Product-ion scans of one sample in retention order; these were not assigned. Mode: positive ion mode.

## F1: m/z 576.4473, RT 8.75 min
[155.8033, 9]
[173.1520, 33]
[175.1310, 12]
[233.1752, 14]
[244.1839, 9]
[269.7162, 9]
[299.2492, 15]
[336.7684, 9]
[348.2702, 9]
[357.2995, 9]
[379.3010, 10]
[386.3067, 9]
[568.9355, 100]
[569.4356, 28]
[569.9324, 30]
[570.4484, 9]
[571.4155, 23]
[576.4496, 10]

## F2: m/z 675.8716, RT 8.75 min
[137.1083, 9]
[157.1238, 9]
[175.1346, 13]
[233.1759, 14]
[243.9478, 8]
[311.2077, 9]
[327.7674, 10]
[337.1013, 21]
[365.1363, 100]
[366.1416, 22]
[483.3186, 9]
[495.2611, 11]
[502.3896, 10]
[522.7157, 8]
[559.4207, 8]
[597.4732, 16]
[663.4520, 19]
[672.5292, 9]

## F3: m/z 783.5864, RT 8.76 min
[115.1129, 11]
[117.0937, 12]
[173.1530, 25]
[175.1297, 7]
[231.1973, 7]
[233.1746, 6]
[269.7265, 6]
[289.2292, 5]
[365.1324, 12]
[497.7389, 5]
[601.5201, 8]
[603.5292, 8]
[772.0886, 5]
[776.6844, 5]
[780.5947, 89]
[780.7844, 6]
[781.0938, 100]
[781.5905, 51]

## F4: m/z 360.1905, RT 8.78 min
[105.0333, 20]
[106.0382, 4]
[107.9670, 17]
[123.9470, 6]
[136.0069, 6]
[163.0752, 100]
[164.0791, 10]
[178.8744, 5]
[221.1102, 5]
[231.2097, 6]
[298.2454, 5]
[318.9997, 4]
[326.0514, 6]
[358.1640, 4]

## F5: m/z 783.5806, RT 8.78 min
[101.0546, 6]
[117.0902, 14]
[117.1180, 5]
[173.1539, 18]
[175.1316, 14]
[233.1749, 11]
[243.1780, 7]
[291.2177, 5]
[365.1296, 6]
[366.1442, 10]
[371.2473, 7]
[447.2959, 5]
[772.0662, 7]
[780.5936, 86]
[781.0958, 100]
[781.4716, 6]
[781.5979, 61]
[783.5709, 67]

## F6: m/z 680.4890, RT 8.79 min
[115.0786, 11]
[117.0922, 21]
[174.1627, 14]
[175.1329, 22]
[337.1033, 38]
[365.1350, 100]
[495.2635, 32]
[551.3358, 12]
[552.3243, 13]
[607.3839, 15]
[663.4492, 25]
[664.4584, 17]
[675.8422, 21]
[676.1866, 13]
[676.5239, 13]
[677.1568, 17]
[677.4988, 11]
[677.8464, 11]

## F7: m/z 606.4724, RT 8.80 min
[117.0901, 13]
[182.0930, 10]
[203.1668, 10]
[231.1978, 16]
[269.7226, 10]
[296.8875, 10]
[301.2161, 9]
[350.6747, 9]
[596.5062, 11]
[597.4243, 10]
[597.9529, 42]
[598.4598, 27]
[598.9587, 10]
[600.9255, 15]
[601.4377, 12]
[603.3209, 9]
[604.4052, 10]
[606.4648, 100]

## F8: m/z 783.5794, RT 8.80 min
[115.0752, 9]
[115.1121, 22]
[117.0900, 8]
[173.1546, 27]
[174.1586, 9]
[231.1934, 14]
[272.1934, 6]
[365.1332, 14]
[429.2828, 10]
[621.4336, 6]
[637.3193, 6]
[772.0809, 10]
[775.0784, 8]
[780.5948, 83]
[781.0967, 79]
[781.2943, 6]
[781.5970, 59]
[783.5769, 100]

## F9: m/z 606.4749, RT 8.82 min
[115.1119, 9]
[116.1153, 7]
[117.0917, 11]
[173.1520, 12]
[231.1924, 6]
[233.1772, 6]
[301.2302, 5]
[307.7414, 4]
[365.1388, 6]
[429.2848, 5]
[463.3656, 5]
[597.9552, 42]
[598.4537, 24]
[598.9555, 9]
[600.4341, 11]
[600.9415, 7]
[601.4418, 7]
[606.4693, 100]

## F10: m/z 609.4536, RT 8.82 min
[115.1096, 12]
[117.0897, 21]
[173.1514, 64]
[231.1973, 23]
[272.1900, 9]
[319.2306, 9]
[337.0965, 10]
[529.4047, 14]
[597.9504, 31]
[598.4568, 35]
[598.9579, 16]
[600.4229, 12]
[600.9258, 13]
[601.4316, 15]
[606.4648, 78]
[606.9702, 100]
[607.4739, 57]
[609.4467, 73]

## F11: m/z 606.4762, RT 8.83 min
[117.0924, 3]
[173.1537, 7]
[231.1941, 4]
[233.1729, 3]
[251.1871, 2]
[269.7201, 3]
[299.2432, 2]
[308.2456, 2]
[327.7587, 2]
[347.2794, 2]
[369.2658, 2]
[597.9532, 16]
[598.4563, 13]
[598.9559, 11]
[599.4620, 4]
[600.4306, 4]
[601.4202, 4]
[606.4680, 100]

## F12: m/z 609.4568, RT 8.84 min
[115.1115, 9]
[117.0911, 7]
[173.1534, 8]
[174.1622, 7]
[175.1292, 7]
[231.1939, 10]
[233.1783, 16]
[298.7430, 8]
[423.3623, 18]
[597.9490, 35]
[598.4558, 42]
[598.9551, 16]
[600.4364, 24]
[600.9265, 11]
[601.4389, 10]
[606.4695, 93]
[606.9692, 100]
[607.4698, 51]

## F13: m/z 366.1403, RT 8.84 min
[94.0822, 8]
[96.9227, 9]
[243.1003, 9]
[244.1091, 7]
[364.4335, 7]
[366.1370, 100]

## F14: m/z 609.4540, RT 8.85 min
[115.1119, 13]
[117.0908, 11]
[173.1536, 20]
[174.1574, 6]
[175.1317, 5]
[231.1953, 9]
[269.7188, 6]
[289.2373, 5]
[597.9569, 27]
[598.4592, 30]
[598.9551, 18]
[599.4553, 6]
[600.4304, 15]
[600.9334, 12]
[606.4687, 74]
[606.9717, 73]
[607.4716, 50]
[609.4482, 100]

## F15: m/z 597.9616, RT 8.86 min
[97.0618, 10]
[115.1146, 13]
[117.0876, 20]
[118.0883, 9]
[173.1545, 56]
[175.1336, 14]
[214.1576, 10]
[231.1967, 39]
[233.1733, 28]
[243.1743, 10]
[269.7177, 26]
[272.1940, 19]
[298.7397, 19]
[299.2346, 20]
[301.7203, 10]
[513.4075, 10]
[543.3792, 12]
[597.9581, 100]

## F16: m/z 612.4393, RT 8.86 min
[173.1552, 5]
[174.1519, 5]
[214.1558, 10]
[231.1958, 6]
[272.7010, 5]
[289.2428, 7]
[301.7168, 6]
[423.3589, 4]
[429.2828, 8]
[445.3107, 6]
[600.4334, 10]
[600.9285, 10]
[601.4324, 12]
[608.9462, 100]
[609.4468, 80]
[609.9465, 48]
[610.3956, 6]
[610.4537, 18]

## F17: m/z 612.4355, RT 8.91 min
[115.1112, 7]
[173.1532, 16]
[174.1564, 6]
[177.0896, 6]
[214.1565, 8]
[231.1929, 7]
[272.2003, 6]
[272.6967, 7]
[301.2180, 6]
[429.2765, 5]
[600.4315, 10]
[600.9337, 15]
[601.4402, 11]
[601.9434, 6]
[608.9459, 66]
[609.4470, 100]
[609.9506, 47]
[610.4490, 15]

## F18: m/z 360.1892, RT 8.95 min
[105.0333, 30]
[107.9675, 6]
[143.1090, 5]
[162.9969, 5]
[163.0761, 100]
[164.0819, 13]
[171.1113, 5]
[257.1899, 6]
[291.1198, 5]
[340.3536, 6]

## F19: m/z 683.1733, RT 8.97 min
[115.1119, 13]
[117.0921, 14]
[173.1526, 43]
[269.7208, 15]
[298.7392, 15]
[337.1045, 13]
[341.2306, 13]
[359.9463, 13]
[365.1396, 21]
[366.1417, 13]
[663.4620, 18]
[675.5032, 15]
[675.8282, 14]
[676.1861, 26]
[680.6133, 13]
[681.1865, 69]
[681.5236, 100]
[683.1732, 80]

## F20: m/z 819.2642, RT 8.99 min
[108.0869, 12]
[117.0913, 21]
[233.1735, 22]
[263.1089, 12]
[316.8974, 12]
[331.2101, 13]
[371.7492, 14]
[409.2611, 12]
[447.2902, 22]
[505.3360, 16]
[525.3486, 12]
[621.4184, 21]
[640.4545, 11]
[795.5572, 18]
[812.2719, 19]
[817.2787, 31]
[817.6072, 82]
[819.2573, 100]

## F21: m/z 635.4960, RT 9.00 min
[115.1132, 33]
[173.1550, 45]
[175.9535, 17]
[214.1565, 17]
[272.1932, 19]
[327.7589, 21]
[337.0905, 29]
[356.7769, 18]
[415.3141, 17]
[467.8658, 18]
[500.8839, 20]
[563.5281, 17]
[583.7842, 23]
[596.6029, 17]
[626.9720, 41]
[627.4727, 49]
[629.9626, 21]
[633.5347, 100]

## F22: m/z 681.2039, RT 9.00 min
[115.1137, 18]
[117.0935, 14]
[173.1534, 39]
[214.1609, 14]
[233.1744, 30]
[269.7189, 18]
[301.9029, 12]
[337.1075, 69]
[338.1063, 20]
[339.1133, 12]
[343.9054, 11]
[365.1362, 100]
[366.1403, 39]
[379.2889, 14]
[675.5142, 25]
[675.8436, 19]
[676.1763, 18]
[677.1541, 26]

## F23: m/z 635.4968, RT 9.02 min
[115.0731, 11]
[115.1122, 14]
[117.0907, 11]
[118.0946, 17]
[121.1038, 9]
[173.1532, 49]
[214.1522, 13]
[267.1587, 9]
[301.2245, 10]
[327.7578, 11]
[511.8941, 9]
[626.9790, 100]
[627.4714, 47]
[627.9789, 36]
[629.4436, 17]
[629.9586, 12]
[630.5010, 10]
[633.5384, 56]

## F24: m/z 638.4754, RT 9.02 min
[115.1106, 7]
[117.0925, 9]
[173.1542, 17]
[233.1753, 17]
[269.7198, 16]
[289.2362, 20]
[327.7635, 9]
[337.1073, 8]
[382.2723, 7]
[626.9752, 40]
[627.4748, 17]
[627.9797, 10]
[629.9547, 10]
[630.9553, 7]
[635.4880, 78]
[635.9869, 92]
[636.4935, 86]
[638.4673, 100]

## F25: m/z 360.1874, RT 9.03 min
[105.0327, 25]
[107.0858, 6]
[107.9664, 12]
[163.0144, 6]
[163.0751, 100]
[164.0783, 11]
[226.9548, 6]
[271.9210, 6]

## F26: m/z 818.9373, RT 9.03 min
[108.0871, 19]
[115.0774, 26]
[117.0917, 57]
[137.1081, 20]
[175.1333, 15]
[231.1616, 17]
[233.1754, 23]
[291.2143, 16]
[447.3060, 17]
[496.3263, 19]
[679.4633, 18]
[680.4496, 19]
[737.4935, 18]
[796.5433, 14]
[811.9285, 15]
[817.0800, 14]
[817.2780, 46]
[818.9339, 100]

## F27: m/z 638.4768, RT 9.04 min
[115.1128, 11]
[117.0907, 8]
[173.1519, 9]
[233.1744, 6]
[269.7197, 9]
[289.2398, 4]
[298.7371, 6]
[626.9774, 20]
[627.4770, 17]
[627.9781, 8]
[629.4510, 6]
[629.9604, 6]
[635.4897, 100]
[635.9906, 66]
[636.4921, 42]
[638.4692, 64]

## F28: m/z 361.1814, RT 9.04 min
[105.0343, 11]
[106.0382, 7]
[115.9248, 7]
[163.0754, 100]
[164.0794, 21]
[184.8884, 7]
[192.7975, 7]
[192.9491, 5]
[359.1694, 7]
[359.2506, 5]

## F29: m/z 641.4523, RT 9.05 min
[115.1115, 6]
[173.1562, 6]
[243.1735, 4]
[272.1974, 4]
[365.1396, 6]
[388.2784, 4]
[629.4487, 6]
[629.9570, 6]
[630.4520, 5]
[630.9575, 6]
[637.9650, 84]
[638.4673, 100]
[638.9730, 42]
[639.4702, 12]
[641.4454, 21]

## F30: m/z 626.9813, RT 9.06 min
[115.1119, 48]
[117.0904, 20]
[173.1528, 43]
[174.1583, 14]
[175.1324, 11]
[231.1941, 19]
[233.1762, 28]
[269.7198, 16]
[272.1961, 15]
[291.2454, 11]
[298.7397, 13]
[299.2467, 14]
[327.7629, 14]
[347.2712, 20]
[386.2940, 13]
[405.3224, 13]
[623.8304, 15]
[626.9750, 100]

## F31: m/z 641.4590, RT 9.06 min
[115.1105, 4]
[173.1542, 4]
[231.1980, 4]
[233.1725, 4]
[243.1784, 6]
[629.4559, 9]
[629.9531, 8]
[630.4548, 8]
[637.9687, 80]
[638.4700, 100]
[638.9698, 42]
[639.4725, 19]

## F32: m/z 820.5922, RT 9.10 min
[99.0784, 23]
[108.0851, 31]
[115.0744, 28]
[117.0924, 23]
[233.1827, 24]
[291.2187, 30]
[438.2776, 27]
[438.7947, 24]
[505.3345, 44]
[679.4637, 26]
[737.5005, 24]
[817.2806, 65]
[817.6064, 68]
[817.9467, 76]
[818.2777, 98]
[818.6006, 30]
[818.9280, 100]
[820.5864, 43]

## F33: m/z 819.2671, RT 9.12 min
[108.0847, 13]
[115.0758, 13]
[117.0915, 14]
[175.1312, 30]
[233.1744, 20]
[365.1336, 10]
[438.2910, 18]
[505.3357, 10]
[563.3752, 16]
[621.4180, 13]
[679.4589, 18]
[737.4991, 10]
[795.5530, 12]
[811.6066, 12]
[813.5757, 10]
[817.2773, 36]
[817.6092, 84]
[819.2605, 100]

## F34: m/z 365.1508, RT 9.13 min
[107.9682, 35]
[128.0937, 44]
[151.0943, 37]
[203.0731, 33]
[214.9689, 33]
[243.0996, 100]
[301.1364, 33]

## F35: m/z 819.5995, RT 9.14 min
[108.0844, 23]
[115.0765, 25]
[117.0902, 50]
[186.1237, 29]
[233.1730, 42]
[447.2906, 21]
[465.3275, 20]
[505.3341, 22]
[621.4112, 44]
[679.4580, 37]
[737.5072, 35]
[795.5409, 36]
[811.9313, 26]
[816.0702, 22]
[817.2769, 52]
[817.6130, 92]
[817.9399, 68]
[819.5933, 100]

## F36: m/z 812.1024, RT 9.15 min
[101.0945, 9]
[108.0868, 15]
[117.0914, 23]
[173.1141, 9]
[173.1532, 20]
[174.1620, 9]
[175.1315, 13]
[283.2622, 11]
[311.2247, 9]
[316.2358, 9]
[440.6558, 9]
[513.3434, 10]
[522.0423, 9]
[809.5492, 18]
[809.6149, 43]
[809.7596, 12]
[810.1133, 100]
[812.0948, 32]

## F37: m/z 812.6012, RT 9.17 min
[115.0799, 15]
[115.1124, 15]
[117.0928, 21]
[173.1510, 42]
[175.1295, 12]
[195.1478, 10]
[231.1961, 16]
[233.1728, 25]
[291.2160, 16]
[444.0140, 11]
[563.3916, 17]
[795.5369, 13]
[809.6166, 100]
[809.7961, 13]
[810.1174, 95]
[810.5161, 11]
[810.6172, 61]
[812.5930, 42]

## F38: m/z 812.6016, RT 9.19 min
[115.1128, 14]
[117.0921, 28]
[118.0968, 11]
[173.1536, 16]
[174.1577, 14]
[175.1336, 20]
[231.1976, 16]
[284.2637, 15]
[309.2309, 13]
[362.2597, 11]
[505.3248, 11]
[732.5269, 12]
[804.2233, 13]
[809.6127, 74]
[809.7011, 15]
[810.1173, 100]
[810.6201, 54]
[812.5905, 80]

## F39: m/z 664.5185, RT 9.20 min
[109.1052, 28]
[115.1125, 40]
[173.1536, 68]
[201.1143, 27]
[241.2007, 27]
[311.2878, 25]
[337.1051, 100]
[338.1039, 36]
[365.1295, 34]
[422.8269, 27]
[489.8477, 27]
[570.7859, 27]
[655.9886, 67]
[656.5062, 26]
[656.9955, 32]
[661.4623, 36]
[662.0060, 29]
[662.1749, 28]

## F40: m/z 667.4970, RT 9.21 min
[115.0721, 12]
[115.1138, 26]
[117.0893, 12]
[173.1569, 17]
[174.1431, 12]
[176.1406, 14]
[203.1778, 12]
[272.1831, 12]
[293.8903, 12]
[414.8196, 12]
[429.2768, 15]
[656.4881, 17]
[656.9988, 24]
[658.4683, 15]
[664.5065, 98]
[665.0129, 100]
[665.5161, 43]
[665.8020, 19]

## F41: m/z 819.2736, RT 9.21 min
[117.0905, 29]
[175.1340, 38]
[233.1747, 39]
[291.2209, 16]
[292.2212, 17]
[389.2465, 16]
[447.2933, 20]
[467.3161, 16]
[505.3346, 21]
[564.3898, 20]
[679.4541, 17]
[737.4886, 18]
[813.9139, 27]
[815.5644, 19]
[816.0730, 16]
[816.5733, 29]
[817.2743, 82]
[817.6095, 100]

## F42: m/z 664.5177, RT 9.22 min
[101.0994, 3]
[107.9675, 3]
[115.1119, 4]
[117.0893, 7]
[173.1518, 4]
[233.1785, 3]
[291.2178, 3]
[327.7625, 4]
[337.1040, 6]
[503.3566, 3]
[632.5568, 3]
[655.9934, 14]
[656.4895, 18]
[656.9985, 4]
[658.4688, 4]
[658.9778, 4]
[662.4568, 3]
[664.5095, 100]

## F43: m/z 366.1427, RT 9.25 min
[151.0970, 6]
[162.9005, 6]
[243.0873, 4]
[243.1087, 6]
[321.1237, 5]
[364.2176, 6]
[366.1387, 100]

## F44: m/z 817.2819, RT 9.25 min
[117.0909, 60]
[157.1230, 37]
[175.1338, 51]
[233.1715, 31]
[496.3263, 25]
[496.8240, 26]
[563.3811, 28]
[621.4244, 31]
[795.5504, 39]
[811.6042, 29]
[813.0964, 34]
[813.2667, 30]
[813.5887, 49]
[814.0858, 29]
[814.5657, 100]
[815.0757, 65]
[815.5740, 74]
[817.2745, 83]

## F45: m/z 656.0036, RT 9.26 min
[115.1123, 27]
[173.1545, 60]
[174.1526, 15]
[231.1958, 29]
[232.1982, 13]
[233.1741, 35]
[241.1949, 22]
[243.1715, 18]
[269.7230, 28]
[272.1966, 20]
[289.2357, 22]
[298.7368, 31]
[327.7621, 20]
[338.0971, 11]
[355.0916, 12]
[414.8081, 11]
[596.4627, 13]
[655.9985, 100]

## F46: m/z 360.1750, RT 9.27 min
[105.0350, 32]
[106.0386, 10]
[107.0345, 5]
[107.9641, 10]
[111.1207, 5]
[135.0441, 5]
[141.1605, 6]
[151.1165, 5]
[163.0756, 100]
[164.0786, 19]
[191.9014, 5]
[224.8692, 5]
[279.9064, 5]

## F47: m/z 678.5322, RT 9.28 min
[117.0879, 16]
[173.1516, 12]
[231.2008, 18]
[262.2498, 18]
[298.2765, 12]
[326.3098, 14]
[337.1018, 40]
[338.1081, 14]
[365.1362, 100]
[366.1341, 27]
[674.9727, 16]
[675.4742, 34]
[675.9742, 28]
[676.4692, 14]
[676.5070, 13]
[676.6587, 62]
[676.9747, 14]
[678.5265, 51]

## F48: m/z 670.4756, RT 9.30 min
[173.1525, 10]
[658.9745, 7]
[666.9861, 83]
[667.4911, 100]
[667.9911, 49]
[668.4902, 15]
[670.4666, 28]

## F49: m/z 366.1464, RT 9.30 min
[112.0869, 58]
[190.9030, 53]
[195.9854, 69]
[243.1029, 100]
[304.9300, 56]
[345.3896, 69]

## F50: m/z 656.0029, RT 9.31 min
[115.1107, 13]
[133.0875, 14]
[173.1547, 64]
[174.1572, 13]
[175.1345, 24]
[231.1955, 29]
[233.1747, 23]
[269.7151, 24]
[272.1937, 18]
[289.2360, 16]
[301.7236, 15]
[309.2281, 14]
[327.7670, 27]
[330.2391, 17]
[336.7696, 13]
[347.2774, 23]
[356.7923, 17]
[655.9940, 100]

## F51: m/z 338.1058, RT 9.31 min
[82.9199, 20]
[151.1019, 22]
[207.0335, 22]
[296.2918, 19]
[336.3161, 21]
[338.1065, 100]

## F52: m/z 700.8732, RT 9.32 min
[117.0924, 19]
[157.1213, 11]
[173.1520, 16]
[175.1343, 11]
[185.1401, 17]
[192.9495, 12]
[233.1803, 15]
[282.2785, 15]
[418.3265, 22]
[543.3873, 11]
[669.4631, 13]
[670.4635, 12]
[680.6531, 12]
[694.5117, 12]
[696.8446, 16]
[697.1691, 15]
[698.6643, 26]
[700.8744, 100]

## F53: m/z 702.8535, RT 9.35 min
[115.1122, 24]
[117.0906, 14]
[173.1540, 23]
[233.1718, 15]
[365.1367, 82]
[670.4590, 13]
[695.1815, 23]
[695.5252, 16]
[696.8491, 14]
[697.1778, 31]
[699.6729, 16]
[700.2869, 16]
[700.5324, 100]
[700.6513, 22]
[700.8699, 87]
[701.0050, 13]
[701.1988, 51]
[702.8549, 88]

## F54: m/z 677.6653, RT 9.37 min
[115.1142, 21]
[157.1264, 14]
[173.1525, 31]
[175.1334, 20]
[214.1557, 18]
[233.1739, 31]
[241.1983, 16]
[281.2354, 14]
[298.7384, 18]
[299.7379, 14]
[337.1035, 62]
[338.1107, 17]
[365.1345, 100]
[366.1396, 24]
[463.3670, 14]
[659.6543, 15]
[663.4389, 13]
[677.6705, 37]

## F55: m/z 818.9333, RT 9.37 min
[115.0746, 28]
[117.0916, 27]
[157.1221, 29]
[175.1331, 27]
[233.1749, 33]
[251.1959, 24]
[291.2189, 39]
[409.2661, 25]
[438.2872, 24]
[447.2906, 27]
[467.3047, 38]
[737.5002, 25]
[795.5488, 36]
[815.0711, 30]
[815.5811, 27]
[816.0840, 24]
[817.2763, 62]
[818.9282, 100]

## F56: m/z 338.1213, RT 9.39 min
[96.9228, 79]
[151.0897, 83]
[185.8876, 100]
[207.9243, 92]
[209.9417, 96]
[266.0037, 83]

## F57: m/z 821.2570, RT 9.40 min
[117.0920, 23]
[175.1360, 27]
[177.1188, 23]
[186.1218, 22]
[438.2944, 31]
[505.3307, 23]
[621.4185, 26]
[680.4556, 22]
[795.5474, 23]
[817.2805, 24]
[817.6073, 57]
[817.9440, 72]
[818.2798, 28]
[818.6178, 43]
[818.9368, 70]
[819.2695, 87]
[819.6027, 100]
[821.2521, 33]

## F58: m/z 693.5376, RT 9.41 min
[117.0931, 61]
[173.1522, 53]
[195.1484, 33]
[233.1762, 41]
[250.2104, 33]
[269.7186, 36]
[327.7607, 43]
[339.2466, 36]
[340.9478, 36]
[358.8381, 38]
[365.1360, 100]
[365.1932, 38]
[398.6542, 34]
[430.2762, 37]
[631.4606, 34]
[658.6459, 36]
[676.6612, 42]
[685.0196, 39]

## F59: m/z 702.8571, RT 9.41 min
[115.1131, 32]
[117.0920, 18]
[173.1515, 19]
[233.1725, 16]
[313.2003, 20]
[327.7617, 26]
[337.1024, 14]
[365.1365, 47]
[371.2400, 13]
[695.2058, 23]
[695.5180, 17]
[696.8541, 16]
[697.1730, 15]
[698.9952, 19]
[700.5359, 100]
[700.8652, 67]
[701.2025, 74]
[702.8565, 58]

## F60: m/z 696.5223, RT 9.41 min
[115.0787, 14]
[115.1105, 17]
[117.0913, 26]
[173.1527, 39]
[175.1323, 14]
[233.1727, 28]
[269.7209, 19]
[270.2172, 13]
[280.2691, 17]
[298.7403, 15]
[685.0162, 13]
[692.5654, 15]
[693.3874, 15]
[693.5307, 72]
[694.0331, 100]
[694.5349, 31]
[694.8582, 26]
[696.5125, 76]

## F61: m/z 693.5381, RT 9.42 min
[115.1097, 10]
[117.0926, 8]
[173.1527, 8]
[231.1926, 7]
[233.1721, 7]
[289.2310, 6]
[299.2423, 9]
[327.7571, 6]
[336.7647, 6]
[365.1371, 10]
[366.1375, 6]
[454.7657, 5]
[676.6669, 7]
[677.6619, 5]
[685.0143, 6]
[685.5356, 5]
[686.0255, 5]
[693.5330, 100]

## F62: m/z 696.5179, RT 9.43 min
[115.1126, 9]
[117.0916, 15]
[118.0948, 6]
[173.1557, 17]
[175.1320, 12]
[231.1942, 10]
[233.1731, 15]
[269.7193, 11]
[291.2195, 8]
[321.2696, 7]
[366.1285, 9]
[444.3453, 7]
[560.9312, 7]
[678.6635, 7]
[693.5293, 97]
[694.0288, 100]
[694.5305, 42]
[694.8596, 14]

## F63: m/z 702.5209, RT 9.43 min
[117.0928, 17]
[173.1541, 16]
[175.1310, 10]
[231.1971, 11]
[233.1730, 11]
[269.7177, 10]
[365.1374, 21]
[694.8713, 15]
[695.1870, 11]
[695.5145, 15]
[696.4954, 11]
[698.4821, 17]
[698.9907, 12]
[699.4866, 15]
[699.9838, 17]
[700.5298, 58]
[700.8661, 100]
[702.5214, 65]

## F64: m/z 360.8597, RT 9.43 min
[105.0331, 36]
[106.0363, 6]
[107.9677, 9]
[158.9734, 6]
[163.0749, 100]
[164.0786, 19]
[192.9434, 5]
[238.9186, 6]

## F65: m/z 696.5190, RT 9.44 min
[115.1117, 10]
[117.0911, 5]
[173.1523, 11]
[231.1948, 7]
[233.1742, 6]
[298.7402, 5]
[327.7605, 4]
[685.0215, 4]
[685.5099, 10]
[687.4927, 4]
[693.5297, 77]
[694.0335, 100]
[694.1223, 5]
[694.5332, 41]
[694.8588, 11]
[696.5101, 72]

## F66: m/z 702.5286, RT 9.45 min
[115.1124, 27]
[117.0901, 33]
[173.1536, 45]
[175.1311, 25]
[231.1966, 14]
[233.1751, 26]
[291.2118, 17]
[365.1349, 18]
[694.8631, 28]
[696.8414, 20]
[698.4811, 23]
[698.9892, 44]
[699.4896, 37]
[700.0001, 20]
[700.5312, 80]
[700.8675, 100]
[700.9806, 15]
[702.5230, 85]

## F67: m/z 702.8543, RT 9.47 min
[115.1098, 14]
[117.0906, 26]
[173.1532, 20]
[175.1336, 10]
[231.1947, 8]
[233.1740, 14]
[365.1365, 26]
[694.8466, 8]
[695.1915, 11]
[695.5179, 13]
[696.1919, 10]
[698.9857, 34]
[699.4899, 20]
[699.9973, 15]
[700.5316, 83]
[700.8659, 100]
[701.2076, 40]
[702.8554, 64]

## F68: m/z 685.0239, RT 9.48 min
[115.1121, 18]
[173.1545, 52]
[174.1544, 15]
[243.1753, 18]
[269.7186, 24]
[269.8730, 14]
[270.2184, 14]
[272.1957, 15]
[289.2413, 26]
[356.7829, 17]
[487.3319, 19]
[677.8221, 15]
[681.8492, 66]
[682.1864, 28]
[682.8348, 24]
[683.1739, 38]
[683.5048, 25]
[685.0219, 100]

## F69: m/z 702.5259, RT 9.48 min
[115.1114, 22]
[117.0918, 16]
[173.1508, 46]
[175.1342, 16]
[233.1755, 13]
[298.7418, 13]
[365.1354, 18]
[429.2838, 14]
[694.8602, 11]
[695.1838, 14]
[698.4818, 27]
[698.9879, 60]
[699.4884, 69]
[699.6519, 13]
[699.9876, 14]
[700.5322, 76]
[700.8679, 83]
[702.5198, 100]

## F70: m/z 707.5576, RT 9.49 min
[173.1550, 14]
[284.8142, 9]
[337.1028, 7]
[363.2431, 8]
[365.1367, 100]
[366.1417, 26]
[367.1462, 10]
[454.7658, 9]
[495.2545, 19]
[656.8002, 7]
[703.8262, 13]
[703.9911, 9]
[704.1638, 15]
[704.4984, 15]
[704.8508, 12]
[704.9947, 15]
[705.4961, 17]
[705.8205, 10]

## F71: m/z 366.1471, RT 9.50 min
[179.0926, 64]
[233.0728, 58]
[243.0995, 100]
[278.9923, 58]
[320.0233, 58]

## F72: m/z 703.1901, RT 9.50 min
[115.1115, 25]
[117.0908, 26]
[173.1530, 15]
[175.1326, 16]
[233.1752, 26]
[365.1349, 37]
[694.8586, 16]
[695.1909, 16]
[695.5236, 22]
[696.8376, 15]
[698.9849, 17]
[699.4896, 70]
[699.9872, 31]
[700.5305, 93]
[700.8702, 100]
[701.1993, 68]
[701.5346, 45]
[703.1873, 57]

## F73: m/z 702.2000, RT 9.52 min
[115.1109, 18]
[117.0891, 9]
[173.1532, 17]
[175.1323, 6]
[255.1567, 6]
[298.7427, 5]
[365.1374, 9]
[694.8574, 13]
[695.1936, 13]
[695.5233, 7]
[696.5132, 11]
[697.1774, 5]
[698.4839, 58]
[698.9861, 100]
[699.4869, 53]
[699.9885, 20]
[700.5306, 48]
[700.6147, 5]

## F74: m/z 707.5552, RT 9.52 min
[117.0948, 7]
[173.1530, 8]
[269.7224, 8]
[365.1346, 100]
[366.1394, 23]
[476.7016, 6]
[496.3381, 6]
[497.2776, 7]
[538.7733, 6]
[703.8251, 15]
[703.9922, 12]
[704.1617, 11]
[704.5009, 26]
[704.8248, 13]
[704.9996, 19]
[705.4978, 13]
[706.0153, 8]
[707.5470, 43]

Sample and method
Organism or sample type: Homo sapiens
Mass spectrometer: maXis
Preparation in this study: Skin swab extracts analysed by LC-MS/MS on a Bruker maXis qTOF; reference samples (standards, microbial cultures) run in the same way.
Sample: material: skin swab
Title: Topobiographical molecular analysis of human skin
